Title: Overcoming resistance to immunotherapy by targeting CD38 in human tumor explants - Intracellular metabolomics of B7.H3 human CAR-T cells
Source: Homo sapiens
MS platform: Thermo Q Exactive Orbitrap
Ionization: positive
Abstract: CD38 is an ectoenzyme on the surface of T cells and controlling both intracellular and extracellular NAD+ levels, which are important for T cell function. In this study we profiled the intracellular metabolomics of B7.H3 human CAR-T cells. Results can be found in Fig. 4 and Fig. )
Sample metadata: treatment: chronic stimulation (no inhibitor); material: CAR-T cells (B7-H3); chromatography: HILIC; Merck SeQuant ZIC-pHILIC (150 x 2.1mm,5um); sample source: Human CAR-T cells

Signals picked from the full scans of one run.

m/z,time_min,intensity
108.056,3.75,5.6e5
198.088,3.75,5.4e5
216.124,3.75,5.2e5
247.144,3.75,5.0e5
182.129,3.75,5.0e5
141.102,3.75,5.0e5
189.114,3.75,4.9e5
219.124,3.75,4.8e5
152.119,3.75,4.6e5
263.124,3.75,4.5e5
135.067,3.75,4.4e5
154.061,3.75,4.2e5
207.088,3.75,4.2e5
146.154,3.75,4.2e5
111.067,3.75,4.1e5
120.056,3.75,4.0e5
157.072,3.75,3.9e5
100.039,3.75,3.5e5
145.061,3.75,3.2e5
275.125,3.75,3.1e5
135.056,3.75,2.9e5
90.091,3.75,2.9e5
240.098,3.75,2.8e5
177.098,3.75,2.4e5
115.123,3.75,2.4e5
142.086,3.75,2.2e5
157.061,3.75,2.2e5
265.130,3.75,2.1e5
220.082,3.75,2.1e5
251.064,3.77,2.0e5
235.008,3.79,6.3e5
269.047,3.79,5.9e5
258.097,3.81,6.1e5
113.023,3.81,4.6e5
115.039,3.81,2.3e5
151.098,3.83,1.9e6
97.076,3.83,1.9e6
154.098,3.83,1.8e6
179.093,3.83,1.4e6
168.066,3.83,1.1e6
155.093,3.83,1.1e6
167.093,3.83,1.1e6
175.098,3.83,9.4e5
181.109,3.83,9.4e5
117.066,3.83,9.2e5
139.098,3.83,8.6e5
128.082,3.83,8.5e5
145.097,3.83,8.3e5
206.104,3.83,8.1e5
144.113,3.83,7.5e5
131.082,3.83,7.3e5
318.099,3.83,6.8e5
141.077,3.83,6.8e5
161.082,3.83,5.3e5
189.114,3.83,4.6e5
85.076,3.85,1.5e6
196.064,3.85,1.0e6
75.055,3.85,9.6e5
125.090,3.85,4.5e5
124.039,3.85,3.7e5
229.091,3.85,2.1e5
343.064,3.87,1.4e6
237.048,3.87,8.1e5
216.070,3.87,2.5e5
155.045,3.89,1.4e6
197.056,3.89,1.0e6
322.104,3.89,5.6e5
218.046,3.89,2.1e5
244.129,3.91,1.6e6
187.080,3.91,3.1e5
103.087,3.93,1.1e6
87.092,3.93,9.0e5
311.116,3.93,2.8e5
326.087,3.93,2.5e5
344.067,3.93,2.2e5
151.098,3.95,1.8e6
167.093,3.95,1.4e6
193.109,3.95,1.3e6
179.093,3.95,1.3e6
128.082,3.95,1.2e6
155.093,3.95,1.2e6
156.077,3.95,1.2e6
126.103,3.95,1.1e6
181.108,3.95,9.9e5
115.087,3.95,9.6e5
117.066,3.95,9.5e5
139.098,3.95,9.4e5
153.077,3.95,8.9e5
165.077,3.95,8.8e5
194.104,3.95,8.3e5
220.119,3.95,7.9e5
141.077,3.95,7.6e5
145.097,3.95,7.5e5
142.098,3.95,7.5e5
208.119,3.95,7.5e5
131.082,3.95,6.9e5
178.109,3.95,6.7e5
272.077,3.95,6.3e5
232.119,3.95,6.0e5
195.124,3.95,5.9e5
